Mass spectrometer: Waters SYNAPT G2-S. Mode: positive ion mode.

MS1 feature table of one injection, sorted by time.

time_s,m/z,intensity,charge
661,819.4835,3.8e3,2
661,810.7477,3.7e3,-
661,849.8553,3.5e3,-
665,763.3995,8.9e3,-
665,456.3503,8.7e3,-
665,842.2897,7.3e3,-
665,814.2132,5.7e3,-
665,848.5111,5.7e3,-
665,840.9437,5.4e3,-
665,835.2115,4.4e3,-
665,847.0835,4.2e3,-
669,375.2118,7.0e3,-
669,839.5845,4.8e3,-
669,841.1913,4.2e3,-
669,845.7179,4.1e3,-
669,838.0729,4.1e3,-
669,848.3159,4.0e3,-
674,814.4047,6.9e3,-
674,781.6319,6.5e3,-
674,826.3532,5.8e3,-
674,173.1321,5.4e3,-
674,848.4278,4.8e3,-
674,833.4403,4.2e3,-
674,822.5636,3.7e3,-
674,840.4191,3.2e3,-
674,842.8015,3.2e3,3
678,487.3010,9.6e3,-
678,303.2301,9.2e3,-
678,848.6343,6.7e3,-
683,814.6123,4.8e3,-
687,570.2739,7.1e3,-
687,399.3235,5.6e3,-
687,199.1476,5.4e3,-
687,245.1531,4.7e3,-
687,185.1320,4.7e3,-
687,175.1477,4.2e3,-
692,109.1014,2.6e3,-
695,558.3132,8.5e3,-
695,469.1804,7.3e3,-
695,233.1526,6.2e3,-
695,655.3419,5.4e3,-
695,553.1145,3.2e3,-
699,373.1974,3.2e3,-
699,313.2725,2.4e3,-
704,339.2881,4.1e3,-
704,621.2982,4.0e3,-
704,271.2050,3.4e3,-
708,335.2186,9.8e3,-
708,377.2281,8.6e3,-
708,345.1661,6.1e3,-
708,532.2989,5.6e3,1
708,546.3459,5.1e3,-
708,399.2121,4.5e3,-
708,431.3141,4.4e3,-
708,567.3223,3.2e3,-
708,253.1942,3.2e3,-
708,581.3079,2.5e3,-
708,123.1171,1.9e3,-
708,441.2959,1.8e3,-
713,606.3138,7.7e3,-
713,556.2978,7.0e3,-
713,350.2530,6.9e3,1
713,491.1110,6.9e3,1
713,844.2571,6.9e3,-
713,357.2020,6.3e3,-
713,453.3345,4.1e3,-
713,847.2521,3.0e3,-
713,848.4502,2.4e3,-
713,395.2925,2.3e3,-
713,595.2828,1.6e3,-
717,383.2177,8.0e3,-
717,560.3303,6.6e3,-
717,341.2090,3.4e3,-
717,822.5447,2.9e3,-
717,124.9649,1.4e3,-
722,315.0523,8.4e3,1
722,514.2884,6.3e3,-
722,194.9593,5.9e3,-
722,249.1841,4.4e3,-
722,226.9857,2.7e3,-
722,563.2927,2.4e3,-
722,601.3295,1.5e3,-
726,253.9960,6.1e3,-
726,315.1934,4.2e3,-
726,221.1529,3.9e3,-
726,496.3377,3.4e3,-
726,165.0481,3.2e3,-
726,752.5157,3.0e3,-
726,645.3281,2.5e3,-
726,661.2680,2.4e3,-
726,361.1990,2.2e3,-
726,214.9671,1.9e3,-
729,657.2510,6.0e3,1
729,196.9749,4.4e3,-
729,818.5061,4.1e3,1
729,848.5325,3.3e3,-
729,829.5504,2.7e3,-
729,844.5268,2.4e3,-
729,371.1828,1.6e3,-
729,401.1920,1.1e3,-
